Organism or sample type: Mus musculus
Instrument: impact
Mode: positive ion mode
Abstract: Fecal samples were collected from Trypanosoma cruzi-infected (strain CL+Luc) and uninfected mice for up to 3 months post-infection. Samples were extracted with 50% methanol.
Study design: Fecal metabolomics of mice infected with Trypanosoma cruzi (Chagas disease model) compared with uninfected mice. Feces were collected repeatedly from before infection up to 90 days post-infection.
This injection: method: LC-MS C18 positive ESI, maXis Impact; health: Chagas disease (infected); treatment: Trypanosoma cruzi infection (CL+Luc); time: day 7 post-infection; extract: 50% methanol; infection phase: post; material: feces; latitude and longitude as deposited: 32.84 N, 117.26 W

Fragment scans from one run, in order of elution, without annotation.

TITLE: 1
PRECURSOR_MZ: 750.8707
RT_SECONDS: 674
m/z | intensidad
:--- | :---
99.0864 | 58
117.0961 | 100
175.1374 | 70
388.2468 | 56
389.2526 | 85
405.2495 | 67
409.2693 | 75
417.2668 | 76
438.2918 | 65
446.2883 | 90
447.2957 | 92
467.3098 | 74
475.3105 | 87
496.3311 | 63
504.3310 | 67
505.3384 | 73
533.3489 | 84
563.3784 | 79
621.4191 | 71
679.4610 | 55
695.4552 | 70
737.5032 | 74

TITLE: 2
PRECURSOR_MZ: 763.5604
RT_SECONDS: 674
m/z | intensidad
:--- | :---
99.0862 | 48
115.0795 | 38
117.0964 | 100
157.1268 | 38
175.1368 | 74
410.2618 | 34
438.2922 | 39
439.2822 | 56
447.2935 | 48
449.2737 | 37
468.3010 | 49
496.3345 | 43
497.3254 | 43
505.3356 | 34
525.3521 | 33
526.3432 | 50
563.3777 | 47
621.4163 | 40
623.3946 | 34
679.4648 | 40
687.1401 | 37
737.5035 | 56

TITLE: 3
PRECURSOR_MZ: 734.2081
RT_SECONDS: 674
m/z | intensidad
:--- | :---
115.0807 | 52
117.0963 | 100
157.1274 | 49
175.1373 | 90
389.2552 | 57
395.2538 | 45
409.2736 | 56
419.2661 | 62
424.2754 | 56
438.2934 | 55
447.2970 | 73
453.2974 | 70
467.3123 | 66
477.3077 | 62
482.3164 | 70
505.3355 | 58
563.3773 | 57
621.4220 | 62
679.4639 | 67
686.8071 | 47
687.1396 | 69
709.4733 | 72

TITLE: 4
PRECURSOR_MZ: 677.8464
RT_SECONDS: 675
m/z | intensidad
:--- | :---
117.0963 | 57
157.1279 | 30
175.1371 | 51
233.1784 | 33
380.2520 | 42
389.2536 | 65
409.2713 | 41
438.2917 | 61
447.2977 | 72
467.3134 | 46
467.8129 | 31
496.3330 | 42
496.8334 | 27
505.3407 | 53
525.3594 | 28
563.3817 | 47
621.4210 | 35
674.4511 | 52
674.7021 | 100
674.9531 | 96
675.2064 | 45
675.4548 | 28

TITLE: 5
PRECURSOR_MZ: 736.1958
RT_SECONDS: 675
m/z | intensidad
:--- | :---
117.0961 | 72
175.1373 | 74
186.1295 | 61
389.2559 | 61
395.2545 | 74
409.2703 | 89
419.2644 | 72
424.2757 | 98
438.2932 | 77
447.2962 | 86
453.2971 | 100
467.3140 | 73
482.3168 | 86
496.3333 | 60
505.3363 | 76
511.3417 | 74
563.3781 | 71
593.3903 | 64
621.4197 | 61
679.4598 | 71
687.1427 | 71
709.4741 | 61

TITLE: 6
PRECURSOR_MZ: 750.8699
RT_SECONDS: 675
m/z | intensidad
:--- | :---
117.0952 | 95
175.1370 | 58
388.2482 | 56
389.2547 | 64
405.2489 | 61
409.2702 | 88
417.2688 | 100
438.2913 | 85
446.2909 | 95
447.2949 | 83
467.3133 | 66
475.3118 | 87
496.3357 | 64
504.3310 | 94
505.3374 | 69
525.3525 | 55
533.3505 | 79
562.3730 | 75
563.3794 | 81
621.4197 | 78
679.4612 | 74
737.5052 | 69

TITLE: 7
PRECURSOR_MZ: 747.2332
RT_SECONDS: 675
m/z | intensidad
:--- | :---
117.0966 | 100
157.1254 | 59
175.1382 | 100
380.2520 | 52
388.2481 | 75
389.2545 | 63
409.2694 | 59
417.2680 | 62
438.2895 | 79
446.2896 | 75
447.2972 | 78
467.3132 | 68
475.3120 | 91
504.3303 | 73
505.3361 | 86
533.3515 | 73
563.3812 | 67
621.4255 | 75
679.4636 | 74
695.4567 | 64
737.5052 | 78
745.1738 | 54

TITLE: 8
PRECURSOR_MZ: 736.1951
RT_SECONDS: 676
m/z | intensidad
:--- | :---
117.0952 | 94
175.1360 | 59
389.2531 | 59
395.2553 | 77
409.2693 | 71
419.2644 | 61
424.2741 | 76
438.2892 | 74
447.2952 | 63
453.2953 | 94
467.3122 | 79
477.3032 | 55
482.3179 | 100
496.3328 | 61
505.3371 | 61
511.3390 | 81
563.3766 | 64
621.4181 | 64
651.4291 | 54
679.4626 | 66
687.1385 | 60
709.4696 | 55

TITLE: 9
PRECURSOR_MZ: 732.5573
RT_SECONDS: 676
m/z | intensidad
:--- | :---
99.0851 | 54
117.0951 | 100
157.1268 | 59
175.1373 | 83
389.2529 | 57
395.2544 | 68
409.2725 | 65
419.2618 | 57
424.2748 | 85
438.2910 | 59
447.2972 | 62
453.2959 | 75
467.3122 | 65
482.3168 | 77
511.3367 | 63
540.3573 | 62
563.3786 | 60
621.4198 | 59
651.4297 | 56
679.4620 | 66
686.8037 | 55
709.4721 | 60

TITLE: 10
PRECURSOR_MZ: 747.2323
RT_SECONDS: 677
m/z | intensidad
:--- | :---
99.0858 | 60
117.0961 | 100
175.1374 | 79
388.2436 | 54
389.2557 | 73
405.2468 | 64
409.2670 | 59
417.2686 | 67
438.2891 | 82
446.2879 | 87
447.2924 | 85
467.3105 | 62
475.3123 | 59
504.3312 | 89
505.3320 | 58
533.3485 | 63
563.3790 | 59
621.4210 | 59
679.4592 | 74
695.4545 | 54
721.5005 | 63
737.5051 | 64

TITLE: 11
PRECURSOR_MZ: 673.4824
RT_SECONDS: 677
m/z | intensidad
:--- | :---
87.0490 | 25
99.0847 | 38
108.0916 | 56
115.0806 | 40
117.0956 | 100
133.0892 | 39
157.1263 | 65
166.1338 | 22
175.1362 | 93
233.1778 | 44
313.2022 | 22
389.2488 | 41
447.2928 | 56
490.3118 | 31
497.8310 | 22
505.3326 | 52
512.3297 | 37
563.3743 | 61
584.3845 | 25
621.4193 | 50
670.9449 | 22
671.4489 | 29

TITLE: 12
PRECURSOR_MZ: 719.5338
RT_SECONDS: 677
m/z | intensidad
:--- | :---
117.0957 | 96
157.1268 | 52
175.1378 | 70
380.2511 | 48
389.2541 | 65
409.2689 | 51
431.2823 | 52
433.2766 | 75
438.2901 | 63
447.2970 | 62
460.3014 | 75
460.8049 | 58
489.3186 | 48
505.3343 | 71
563.3769 | 54
607.3992 | 46
621.4202 | 63
679.4579 | 78
701.4816 | 66
716.1517 | 66
716.4894 | 100
716.8260 | 84

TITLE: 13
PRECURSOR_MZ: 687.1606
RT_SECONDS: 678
m/z | intensidad
:--- | :---
117.0955 | 59
175.1366 | 43
313.2003 | 34
351.2278 | 37
380.2478 | 64
389.2520 | 85
409.2687 | 85
409.7685 | 36
438.2889 | 91
438.7897 | 41
447.2940 | 100
467.3102 | 90
467.8117 | 44
496.3315 | 69
496.8341 | 42
505.3341 | 82
525.3514 | 53
554.3727 | 37
563.3766 | 78
621.4183 | 86
679.4602 | 98
680.4633 | 39

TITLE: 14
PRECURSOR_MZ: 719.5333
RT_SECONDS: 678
m/z | intensidad
:--- | :---
117.0956 | 100
175.1356 | 72
186.1281 | 57
389.2507 | 58
402.2606 | 49
409.2667 | 54
431.2798 | 43
433.2760 | 48
438.2887 | 64
447.2960 | 67
460.3025 | 66
467.3085 | 48
489.3233 | 52
491.3215 | 38
505.3344 | 51
518.3428 | 51
525.3562 | 37
547.3628 | 47
607.4040 | 44
621.4201 | 67
665.4468 | 46
679.4611 | 63

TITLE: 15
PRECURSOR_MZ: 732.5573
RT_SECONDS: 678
m/z | intensidad
:--- | :---
117.0956 | 100
157.1257 | 55
175.1378 | 79
233.1786 | 62
389.2541 | 58
395.2522 | 63
409.2672 | 65
424.2733 | 75
438.2907 | 78
447.2919 | 64
453.2965 | 76
467.3109 | 81
482.3155 | 85
496.3318 | 54
505.3351 | 55
511.3351 | 73
540.3557 | 58
563.3763 | 56
621.4183 | 72
651.4268 | 70
679.4620 | 68
709.4713 | 65

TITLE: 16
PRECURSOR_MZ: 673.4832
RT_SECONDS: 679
m/z | intensidad
:--- | :---
87.0492 | 53
99.0851 | 53
108.0910 | 72
115.0809 | 75
117.0955 | 100
157.1098 | 32
157.1248 | 51
175.1361 | 94
177.1160 | 39
233.1775 | 38
381.2468 | 34
389.2513 | 46
417.2630 | 36
447.2890 | 77
482.3146 | 31
505.3309 | 36
533.3410 | 32
563.3777 | 73
569.3779 | 32
621.4174 | 50
670.4399 | 41
670.9445 | 43

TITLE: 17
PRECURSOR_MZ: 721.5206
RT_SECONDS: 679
m/z | intensidad
:--- | :---
117.0948 | 100
175.1366 | 60
186.1278 | 51
375.2387 | 53
380.2487 | 47
389.2529 | 52
402.2617 | 53
409.2664 | 52
431.2802 | 50
433.2789 | 56
438.2888 | 58
447.2929 | 65
460.3042 | 74
467.3119 | 71
467.8127 | 48
489.3240 | 74
491.3214 | 48
496.3303 | 59
518.3442 | 46
621.4182 | 51
665.4407 | 57
679.4590 | 67

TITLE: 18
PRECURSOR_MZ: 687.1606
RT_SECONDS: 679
m/z | intensidad
:--- | :---
117.0958 | 50
175.1374 | 42
351.2278 | 36
380.2489 | 59
389.2537 | 86
409.2703 | 78
409.7716 | 38
438.2900 | 89
438.7911 | 47
447.2944 | 100
467.3100 | 80
467.8125 | 48
496.3317 | 69
496.8339 | 44
505.3362 | 80
525.3538 | 42
554.3728 | 39
563.3777 | 66
621.4200 | 84
679.4620 | 85
680.4650 | 41
685.4583 | 38

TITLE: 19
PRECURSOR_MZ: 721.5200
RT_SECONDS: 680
m/z | intensidad
:--- | :---
117.0957 | 100
175.1361 | 62
375.2380 | 66
380.2485 | 67
389.2537 | 83
402.2628 | 91
409.2702 | 95
431.2826 | 90
433.2776 | 89
438.2912 | 100
447.2959 | 89
460.3040 | 93
467.3116 | 85
489.3230 | 90
491.3202 | 74
496.3335 | 71
518.3443 | 69
547.3636 | 60
563.3795 | 72
621.4219 | 69
665.4472 | 68
679.4590 | 70

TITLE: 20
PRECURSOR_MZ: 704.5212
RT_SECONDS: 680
m/z | intensidad
:--- | :---
117.0968 | 22
175.1367 | 20
186.1286 | 13
380.2507 | 17
389.2532 | 19
409.2716 | 21
438.2914 | 24
447.2933 | 27
467.3106 | 21
496.3328 | 13
505.3378 | 29
563.3785 | 19
621.4218 | 19
679.4603 | 27
686.8059 | 29
687.1410 | 26
701.4810 | 76
701.8160 | 100
702.1498 | 71
702.4857 | 36
702.8201 | 13
702.9703 | 19

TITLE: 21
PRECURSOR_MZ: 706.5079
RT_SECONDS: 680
m/z | intensidad
:--- | :---
117.0959 | 28
351.2289 | 22
380.2461 | 28
389.2523 | 31
409.2687 | 42
438.2902 | 56
447.2949 | 41
467.3102 | 47
496.3322 | 43
505.3332 | 35
525.3526 | 35
554.3768 | 21
563.3757 | 33
621.4190 | 40
679.4606 | 44
686.8046 | 100
687.1389 | 90
687.4753 | 53
687.8034 | 21
702.9750 | 25
703.2288 | 35
703.4775 | 44

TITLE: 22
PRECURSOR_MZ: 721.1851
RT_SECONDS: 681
m/z | intensidad
:--- | :---
117.0961 | 78
175.1362 | 57
380.2496 | 52
389.2533 | 63
402.2625 | 62
409.2699 | 67
431.2833 | 100
433.2792 | 80
438.2915 | 72
447.2956 | 86
460.3037 | 73
467.3098 | 60
489.3244 | 82
491.3218 | 62
496.3324 | 61
505.3380 | 60
518.3470 | 56
563.3771 | 65
607.4077 | 49
621.4200 | 56
665.4460 | 57
679.4620 | 65

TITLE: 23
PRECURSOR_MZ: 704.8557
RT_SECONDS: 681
m/z | intensidad
:--- | :---
117.0962 | 44
175.1377 | 36
380.2513 | 42
389.2531 | 51
409.2675 | 47
438.2926 | 59
447.2944 | 60
467.3118 | 76
496.3345 | 46
505.3379 | 46
525.3533 | 38
563.3775 | 42
621.4215 | 53
679.4616 | 67
686.8070 | 44
687.1371 | 41
701.4813 | 55
701.8152 | 100
702.1514 | 65
702.4840 | 37
702.9781 | 37
703.2258 | 58

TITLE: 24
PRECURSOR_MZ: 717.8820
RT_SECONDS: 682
m/z | intensidad
:--- | :---
117.0963 | 100
175.1381 | 63
373.2405 | 54
375.2389 | 51
380.2503 | 57
389.2544 | 69
402.2631 | 70
409.2681 | 59
431.2848 | 72
433.2816 | 71
438.2895 | 87
447.2924 | 72
460.3035 | 71
467.3116 | 66
489.3244 | 63
496.3330 | 55
505.3364 | 71
518.3472 | 61
563.3792 | 78
621.4194 | 71
665.4468 | 59
679.4660 | 70

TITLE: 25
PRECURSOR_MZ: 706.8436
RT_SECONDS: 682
m/z | intensidad
:--- | :---
117.0955 | 61
175.1375 | 55
186.1287 | 39
380.2501 | 67
389.2535 | 73
409.2707 | 70
438.2910 | 100
447.2957 | 83
467.3126 | 85
467.8155 | 44
496.3345 | 85
496.8356 | 48
505.3352 | 69
525.3541 | 67
554.3772 | 40
563.3765 | 73
621.4211 | 64
679.4625 | 80
686.8065 | 90
687.1384 | 99
687.4750 | 59
703.4807 | 43

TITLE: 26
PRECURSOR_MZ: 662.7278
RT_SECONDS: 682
m/z | intensidad
:--- | :---
99.0859 | 59
117.0958 | 100
133.0917 | 69
157.1263 | 63
175.1383 | 74
233.1785 | 55
417.2680 | 56
432.2738 | 54
446.2893 | 58
453.2904 | 53
461.2979 | 49
475.3119 | 97
482.3157 | 53
504.3281 | 73
505.3344 | 55
511.3411 | 58
519.3411 | 50
548.3582 | 55
562.3723 | 53
563.3640 | 50
621.4157 | 51
637.4102 | 49

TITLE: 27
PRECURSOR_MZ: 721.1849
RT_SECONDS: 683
m/z | intensidad
:--- | :---
99.0854 | 54
117.0953 | 89
175.1374 | 53
375.2372 | 57
389.2530 | 64
402.2613 | 68
409.2699 | 75
431.2816 | 79
433.2801 | 77
438.2904 | 75
447.2941 | 100
460.3045 | 84
467.3098 | 70
489.3228 | 85
491.3216 | 59
496.3320 | 71
505.3358 | 71
563.3770 | 60
607.4037 | 63
621.4194 | 78
665.4437 | 71
679.4618 | 80

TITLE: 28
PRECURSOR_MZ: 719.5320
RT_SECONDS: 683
m/z | intensidad
:--- | :---
117.0961 | 95
175.1378 | 100
375.2382 | 61
389.2523 | 78
402.2637 | 68
409.2703 | 88
431.2833 | 76
433.2795 | 79
438.2912 | 89
447.2945 | 91
460.3028 | 83
467.3102 | 83
489.3211 | 63
491.3190 | 58
505.3345 | 82
518.3456 | 64
525.3541 | 64
563.3775 | 70
607.4049 | 60
621.4190 | 72
665.4449 | 70
679.4638 | 88

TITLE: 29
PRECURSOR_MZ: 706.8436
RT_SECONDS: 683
m/z | intensidad
:--- | :---
117.0951 | 53
175.1368 | 41
186.1286 | 42
380.2489 | 67
389.2533 | 64
409.2700 | 88
438.2893 | 100
438.7914 | 44
447.2956 | 80
467.3129 | 94
467.8120 | 45
496.3333 | 95
496.8351 | 43
505.3361 | 76
525.3528 | 64
525.8548 | 35
554.3713 | 37
563.3782 | 58
621.4202 | 64
679.4595 | 74
686.8045 | 39
687.1384 | 43

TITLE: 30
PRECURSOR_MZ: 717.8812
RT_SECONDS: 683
m/z | intensidad
:--- | :---
117.0958 | 100
175.1370 | 83
380.2493 | 61
389.2534 | 58
402.2619 | 76
409.2695 | 63
431.2827 | 98
433.2778 | 64
438.2888 | 91
447.2937 | 93
460.3033 | 88
467.3098 | 70
489.3225 | 81
491.3191 | 62
496.3346 | 57
505.3380 | 63
518.3474 | 73
563.3770 | 70
607.4056 | 66
621.4183 | 85
665.4435 | 74
679.4614 | 87

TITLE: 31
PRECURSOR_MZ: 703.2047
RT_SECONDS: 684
m/z | intensidad
:--- | :---
117.0957 | 65
175.1373 | 56
233.1780 | 34
313.2000 | 33
380.2482 | 53
389.2535 | 70
409.2700 | 84
409.7711 | 32
438.2911 | 100
438.7925 | 40
447.2946 | 93
467.3136 | 69
467.8119 | 41
496.3319 | 83
496.8338 | 40
505.3361 | 67
525.3543 | 46
554.3774 | 45
563.3774 | 72
621.4188 | 79
679.4608 | 75
701.4804 | 37

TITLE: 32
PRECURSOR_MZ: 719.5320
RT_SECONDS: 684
m/z | intensidad
:--- | :---
117.0955 | 100
175.1367 | 74
389.2523 | 73
402.2625 | 59
409.2696 | 63
431.2828 | 81
433.2780 | 87
438.2917 | 73
447.2931 | 99
460.3042 | 81
467.3097 | 68
489.3255 | 73
491.3225 | 67
496.3320 | 59
505.3348 | 77
518.3441 | 60
547.3648 | 56
563.3776 | 61
607.4035 | 59
621.4185 | 73
665.4438 | 58
679.4615 | 83

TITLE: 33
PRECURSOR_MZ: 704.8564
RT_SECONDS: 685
m/z | intensidad
:--- | :---
117.0958 | 74
157.1268 | 36
175.1364 | 57
233.1776 | 38
380.2499 | 57
389.2524 | 82
409.2695 | 92
409.7705 | 39
438.2908 | 88
438.7929 | 48
447.2946 | 97
467.3097 | 75
467.8112 | 49
496.3318 | 79
496.8318 | 38
505.3363 | 100
525.3522 | 47
554.3740 | 47
563.3752 | 87
621.4175 | 92
679.4598 | 80
680.4645 | 37

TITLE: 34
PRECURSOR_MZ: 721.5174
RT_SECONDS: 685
m/z | intensidad
:--- | :---
117.0955 | 81
175.1364 | 57
375.2374 | 57
402.2618 | 77
409.2692 | 69
431.2810 | 85
433.2799 | 63
438.2901 | 73
447.2945 | 80
460.3033 | 91
467.3130 | 78
489.3231 | 100
491.3199 | 71
496.3321 | 70
505.3366 | 71
518.3452 | 75
547.3687 | 64
563.3788 | 60
607.4038 | 64
621.4177 | 64
665.4455 | 59
679.4603 | 79

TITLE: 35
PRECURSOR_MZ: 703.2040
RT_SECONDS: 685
m/z | intensidad
:--- | :---
117.0958 | 53
175.1376 | 45
233.1784 | 33
380.2498 | 44
389.2528 | 70
409.2688 | 71
409.7702 | 30
438.2915 | 100
438.7931 | 38
447.2946 | 81
467.3121 | 88
467.8155 | 36
496.3322 | 58
496.8340 | 40
505.3363 | 70
525.3534 | 49
525.8531 | 28
554.3706 | 36
563.3760 | 69
621.4205 | 77
679.4608 | 79
680.4663 | 29

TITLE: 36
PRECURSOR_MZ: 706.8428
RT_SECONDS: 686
m/z | intensidad
:--- | :---
117.0954 | 44
175.1364 | 43
186.1278 | 32
351.2296 | 31
380.2472 | 55
380.7511 | 31
389.2516 | 64
409.2697 | 83
409.7709 | 39
438.2909 | 100
438.7918 | 43
447.2943 | 79
467.3117 | 97
467.8133 | 45
496.3306 | 67
496.8330 | 44
505.3352 | 66
525.3531 | 53
554.3746 | 46
563.3782 | 54
621.4188 | 57
679.4604 | 79

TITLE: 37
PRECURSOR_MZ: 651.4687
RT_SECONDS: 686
m/z | intensidad
:--- | :---
87.0500 | 52
115.0810 | 51
117.0955 | 98
133.0904 | 63
366.2322 | 58
380.2493 | 67
409.2652 | 58
424.2801 | 70
438.2900 | 100
439.2848 | 60
446.2870 | 71
447.2895 | 55
453.2978 | 55
461.2961 | 68
467.3131 | 77
482.3151 | 50
496.3299 | 80
525.3514 | 61
540.3618 | 66
541.3467 | 59
648.4283 | 68
649.4250 | 51

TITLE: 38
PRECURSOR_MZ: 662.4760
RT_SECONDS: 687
m/z | intensidad
:--- | :---
87.0496 | 51
89.0650 | 57
117.0954 | 93
175.1362 | 75
226.9540 | 68
389.2485 | 73
393.2073 | 60
431.2822 | 69
438.2895 | 57
447.2904 | 78
460.3044 | 69
467.3083 | 100
505.3350 | 52
511.3384 | 52
525.3533 | 60
547.3645 | 66
549.3467 | 59
563.3787 | 69
611.3607 | 61
621.4189 | 49
641.9338 | 67
659.4518 | 53

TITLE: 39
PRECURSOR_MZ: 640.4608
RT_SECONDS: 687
m/z | intensidad
:--- | :---
87.0508 | 55
133.0908 | 66
395.2538 | 56
403.2568 | 56
424.2771 | 100
431.2859 | 56
439.2841 | 57
446.2941 | 67
447.2980 | 56
475.3073 | 58
496.8387 | 63
504.3322 | 60
511.3395 | 74
518.3425 | 52
540.3610 | 57
548.3513 | 52
563.3748 | 59
598.4022 | 84
606.3948 | 61
609.3845 | 52
637.4112 | 61
637.9260 | 52

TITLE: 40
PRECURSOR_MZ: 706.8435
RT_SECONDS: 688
m/z | intensidad
:--- | :---
117.0953 | 50
175.1363 | 39
313.1994 | 33
351.2260 | 32
380.2473 | 66
389.2516 | 69
409.2686 | 89
409.7701 | 45
438.2893 | 100
438.7919 | 53
447.2932 | 78
467.3094 | 93
467.8119 | 46
496.3307 | 87
496.8330 | 37
505.3344 | 75
525.3520 | 58
525.8534 | 38
554.3731 | 40
563.3762 | 64
621.4166 | 78
679.4573 | 77

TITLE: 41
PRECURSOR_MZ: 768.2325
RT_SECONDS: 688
m/z | intensidad
:--- | :---
115.0793 | 64
117.0958 | 88
157.1255 | 62
175.1370 | 100
186.1268 | 55
409.2706 | 48
417.2684 | 52
438.2905 | 58
446.2856 | 88
463.2877 | 51
475.8068 | 57
496.3285 | 61
504.3264 | 81
505.3318 | 62
533.3510 | 61
563.3751 | 57
621.4132 | 69
679.4599 | 51
695.4579 | 59
721.1613 | 62
737.5082 | 68
753.4968 | 59

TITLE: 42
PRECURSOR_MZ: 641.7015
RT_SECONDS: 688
m/z | intensidad
:--- | :---
99.0855 | 77
117.0944 | 100
133.0921 | 58
349.1828 | 51
371.2420 | 61
417.2651 | 68
424.2772 | 53
432.2766 | 61
447.2909 | 65
453.2902 | 67
467.3133 | 57
468.2993 | 59
482.3199 | 69
489.3241 | 69
511.3338 | 95
525.3426 | 75
540.3607 | 78
547.3658 | 54
563.3683 | 54
593.3880 | 63
613.4088 | 59
638.4185 | 53

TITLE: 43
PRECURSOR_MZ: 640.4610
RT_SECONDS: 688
m/z | intensidad
:--- | :---
89.0663 | 55
117.0941 | 48
177.1189 | 48
402.2600 | 64
410.2596 | 58
424.2765 | 84
435.2655 | 49
453.2955 | 100
461.2925 | 53
468.3031 | 51
482.3097 | 53
489.3217 | 67
490.3166 | 54
496.3206 | 47
511.3315 | 52
512.3325 | 48
526.3438 | 68
540.3569 | 72
547.3629 | 64
548.3541 | 49
554.3627 | 48
569.3736 | 52

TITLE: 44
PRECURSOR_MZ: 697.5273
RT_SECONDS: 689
m/z | intensidad
:--- | :---
99.0866 | 27
117.0960 | 100
157.1079 | 28
157.1277 | 28
175.1366 | 73
233.1799 | 39
380.2470 | 60
389.2531 | 77
409.2684 | 61
438.2885 | 78
438.7895 | 28
447.2931 | 91
467.3091 | 72
467.8127 | 33
496.3329 | 53
505.3342 | 69
525.3515 | 54
554.3701 | 27
563.3752 | 57
583.3920 | 26
621.4146 | 49
679.4622 | 39

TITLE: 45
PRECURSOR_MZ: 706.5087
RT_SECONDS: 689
m/z | intensidad
:--- | :---
117.0954 | 60
175.1367 | 41
351.2272 | 37
380.2484 | 64
389.2527 | 78
409.2693 | 93
409.7712 | 38
438.2900 | 98
438.7918 | 50
447.2939 | 97
467.3099 | 100
467.8131 | 50
496.3315 | 82
496.8332 | 44
505.3350 | 77
525.3529 | 62
525.8526 | 37
554.3720 | 46
563.3773 | 77
621.4182 | 74
679.4603 | 93
680.4609 | 37

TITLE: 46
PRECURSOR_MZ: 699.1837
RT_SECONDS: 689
m/z | intensidad
:--- | :---
115.0802 | 36
117.0955 | 100
157.1252 | 43
175.1372 | 71
186.1289 | 33
233.1775 | 52
313.2022 | 35
351.2276 | 34
380.2482 | 52
389.2521 | 83
409.2692 | 59
438.2899 | 69
447.2940 | 94
467.3105 | 66
467.8120 | 33
496.3320 | 60
505.3367 | 97
525.3518 | 47
554.3727 | 41
563.3776 | 86
621.4185 | 87
679.4598 | 73

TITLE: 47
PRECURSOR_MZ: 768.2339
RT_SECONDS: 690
m/z | intensidad
:--- | :---
99.0861 | 38
117.0955 | 100
157.1264 | 44
175.1360 | 54
186.1280 | 31
233.1785 | 29
389.2515 | 36
409.2676 | 28
417.2658 | 33
438.2906 | 33
446.2861 | 40
447.2957 | 43
467.3113 | 43
475.3078 | 44
504.3283 | 30
505.3352 | 28
563.3787 | 37
621.4177 | 34
695.4501 | 31
721.1674 | 38
737.4966 | 41
753.4979 | 40

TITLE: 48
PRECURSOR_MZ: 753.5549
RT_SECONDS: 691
m/z | intensidad
:--- | :---
99.0852 | 42
117.0959 | 81
175.1372 | 58
233.1774 | 35
380.2467 | 32
389.2541 | 36
409.2694 | 32
419.2628 | 36
424.2720 | 35
438.2895 | 34
447.2961 | 46
453.2979 | 45
482.3123 | 31
511.3377 | 33
563.3770 | 33
621.4167 | 36
679.4609 | 34
706.1549 | 70
706.4860 | 100
706.8156 | 57
737.5029 | 33
750.5101 | 34

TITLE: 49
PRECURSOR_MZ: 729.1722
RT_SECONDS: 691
m/z | intensidad
:--- | :---
117.0957 | 2
175.1385 | 2
226.9571 | 2
689.7166 | 2
706.1515 | 96
706.3514 | 2
706.4857 | 100
706.6757 | 2
706.8195 | 79
707.1548 | 41
707.4901 | 14
707.8202 | 7
710.9696 | 4
711.2203 | 3
711.4678 | 2
725.4977 | 12
725.8297 | 19
726.1637 | 12
726.4980 | 9
726.8318 | 2
727.1611 | 2
727.4736 | 3

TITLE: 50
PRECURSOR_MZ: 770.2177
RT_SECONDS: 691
m/z | intensidad
:--- | :---
99.0856 | 74
117.0959 | 93
157.1272 | 65
175.1367 | 100
388.2428 | 77
409.2693 | 63
417.2660 | 92
438.2914 | 72
446.2866 | 91
447.2869 | 62
463.2879 | 67
467.3096 | 87
467.8137 | 59
475.3101 | 89
504.3304 | 80
525.3501 | 59
533.3477 | 77
562.3690 | 64
563.3769 | 72
621.4181 | 73
679.4599 | 69
737.5027 | 89

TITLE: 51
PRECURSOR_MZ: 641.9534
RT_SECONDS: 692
m/z | intensidad
:--- | :---
99.0854 | 68
133.0891 | 63
409.2737 | 56
431.2790 | 67
438.2894 | 100
460.3011 | 55
467.3082 | 100
476.2952 | 50
489.3266 | 70
489.8229 | 63
496.3345 | 63
505.3331 | 60
512.3296 | 54
525.3497 | 49
547.3635 | 61
555.3655 | 54
563.3694 | 55
576.3830 | 48
581.3510 | 49
621.4116 | 65
639.3979 | 58
640.4078 | 89

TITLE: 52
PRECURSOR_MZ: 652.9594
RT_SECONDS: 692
m/z | intensidad
:--- | :---
115.0802 | 42
331.2097 | 34
380.2468 | 35
382.2254 | 34
389.2494 | 47
393.2102 | 37
402.2561 | 54
409.2682 | 58
431.2842 | 47
438.2868 | 67
447.2917 | 39
467.3092 | 100
489.3214 | 37
496.3321 | 66
505.3271 | 36
525.3486 | 61
556.3574 | 42
563.3752 | 34
567.3373 | 38
621.4088 | 40
625.3730 | 34
651.4464 | 85

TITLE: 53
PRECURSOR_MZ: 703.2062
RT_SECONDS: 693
m/z | intensidad
:--- | :---
117.0956 | 60
175.1369 | 43
351.2280 | 33
380.2483 | 58
389.2536 | 74
409.2696 | 80
409.7712 | 36
438.2901 | 96
438.7912 | 41
447.2935 | 100
467.3113 | 97
467.8128 | 45
496.3329 | 83
496.8335 | 46
505.3354 | 75
525.3528 | 58
554.3741 | 41
563.3774 | 74
621.4195 | 88
679.4603 | 97
680.4634 | 33
700.2185 | 37

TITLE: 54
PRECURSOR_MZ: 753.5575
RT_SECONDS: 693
m/z | intensidad
:--- | :---
117.0952 | 98
157.1277 | 67
175.1367 | 57
186.1273 | 61
380.2502 | 70
395.2533 | 59
409.2693 | 55
438.2911 | 100
453.2968 | 72
467.3127 | 59
477.3027 | 57
505.3340 | 55
511.3367 | 85
563.3805 | 59
593.3901 | 53
621.4191 | 60
679.4593 | 54
706.1519 | 82
706.4857 | 87
706.8238 | 82
709.4725 | 63
737.5017 | 66

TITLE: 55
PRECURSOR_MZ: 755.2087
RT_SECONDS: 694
m/z | intensidad
:--- | :---
117.0964 | 97
157.1273 | 56
175.1371 | 63
389.2543 | 66
395.2578 | 80
409.2706 | 76
419.2654 | 70
424.2738 | 64
438.2916 | 73
447.2952 | 75
453.2985 | 100
467.3169 | 68
482.3170 | 89
496.3343 | 76
505.3336 | 69
563.3799 | 56
679.4636 | 65
706.1555 | 74
706.4872 | 71
706.8245 | 62
709.4727 | 80
737.5013 | 65

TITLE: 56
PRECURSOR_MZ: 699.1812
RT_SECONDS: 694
m/z | intensidad
:--- | :---
99.0862 | 29
115.0809 | 34
117.0958 | 97
157.1262 | 42
175.1382 | 66
186.1287 | 32
233.1788 | 40
313.2022 | 29
351.2299 | 27
380.2494 | 54
389.2533 | 72
409.2714 | 59
438.2920 | 64
447.2957 | 100
467.3125 | 58
467.8167 | 32
496.3346 | 56
505.3347 | 97
525.3549 | 43
563.3787 | 73
621.4207 | 74
679.4628 | 69

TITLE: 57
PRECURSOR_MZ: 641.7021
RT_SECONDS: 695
m/z | intensidad
:--- | :---
117.0960 | 85
175.1386 | 40
186.1276 | 43
349.1876 | 44
360.2191 | 42
389.2525 | 61
409.2699 | 85
409.7710 | 55
431.2805 | 51
438.2930 | 52
439.2993 | 49
447.2992 | 65
467.3156 | 100
467.8131 | 42
505.3324 | 65
525.3561 | 69
534.3398 | 48
554.3744 | 44
563.3677 | 71
592.3825 | 48
621.4164 | 42
639.3975 | 62

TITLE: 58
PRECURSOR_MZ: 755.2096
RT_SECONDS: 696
m/z | intensidad
:--- | :---
117.0958 | 80
395.2533 | 75
409.2693 | 77
419.2636 | 68
424.2735 | 79
438.2896 | 65
447.2967 | 84
453.2953 | 93
453.7946 | 58
467.3123 | 86
482.3148 | 100
496.3350 | 73
511.3389 | 85
563.3798 | 61
569.3839 | 71
621.4227 | 67
651.4306 | 60
679.4628 | 69
706.1539 | 60
706.4913 | 72
709.4701 | 64
737.5024 | 63

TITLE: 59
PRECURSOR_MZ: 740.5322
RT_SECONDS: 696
m/z | intensidad
:--- | :---
99.0855 | 57
115.0799 | 63
117.0952 | 91
157.1264 | 50
186.1287 | 50
389.2571 | 55
402.2629 | 50
409.2706 | 78
431.2818 | 100
433.2797 | 64
438.2914 | 85
447.2930 | 78
460.3058 | 71
467.3117 | 69
489.3257 | 95
489.8254 | 48
496.3332 | 79
518.3481 | 83
525.3511 | 66
679.4590 | 48
723.4877 | 73
737.5029 | 73

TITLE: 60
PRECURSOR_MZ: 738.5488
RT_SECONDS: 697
m/z | intensidad
:--- | :---
115.0803 | 54
117.0957 | 88
157.1276 | 72
175.1372 | 81
186.1290 | 61
373.2409 | 56
389.2544 | 74
402.2642 | 85
409.2713 | 80
431.2838 | 83
433.2752 | 63
438.2925 | 66
447.2947 | 100
467.3135 | 96
489.3228 | 86
496.3346 | 79
505.3346 | 77
525.3503 | 52
665.4481 | 60
679.4634 | 69
723.4874 | 64
735.8395 | 56

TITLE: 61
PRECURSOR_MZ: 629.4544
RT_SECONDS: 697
m/z | intensidad
:--- | :---
117.0968 | 53
373.2445 | 47
380.7479 | 42
409.2702 | 86
421.2538 | 39
431.2854 | 49
438.2919 | 100
447.2938 | 66
454.2872 | 54
460.3076 | 77
467.3127 | 72
489.3249 | 51
496.3308 | 47
518.3471 | 52
519.3364 | 41
525.3508 | 58
525.8456 | 57
541.3427 | 41
554.3738 | 90
576.8879 | 45
583.3992 | 45
609.3803 | 39

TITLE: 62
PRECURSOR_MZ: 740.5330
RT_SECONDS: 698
m/z | intensidad
:--- | :---
117.0947 | 68
389.2557 | 58
402.2621 | 70
409.2714 | 73
431.2802 | 75
433.2804 | 62
438.2895 | 100
447.2961 | 85
460.3050 | 86
467.3118 | 86
489.3258 | 63
491.3216 | 56
496.3338 | 75
505.3336 | 66
518.3447 | 64
525.3563 | 56
547.3695 | 67
621.4214 | 57
665.4487 | 63
679.4602 | 63
723.4890 | 76
737.4999 | 74

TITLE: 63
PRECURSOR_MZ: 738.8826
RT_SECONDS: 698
m/z | intensidad
:--- | :---
117.0957 | 100
175.1378 | 67
233.1772 | 58
380.2494 | 56
409.2704 | 64
431.2813 | 79
433.2799 | 91
438.2892 | 65
447.2961 | 78
460.3011 | 87
460.8085 | 58
467.3142 | 81
489.3241 | 58
496.3312 | 57
505.3348 | 56
518.3451 | 89
525.3531 | 83
563.3774 | 68
679.4630 | 64
723.4924 | 70
736.7390 | 56
736.9936 | 58
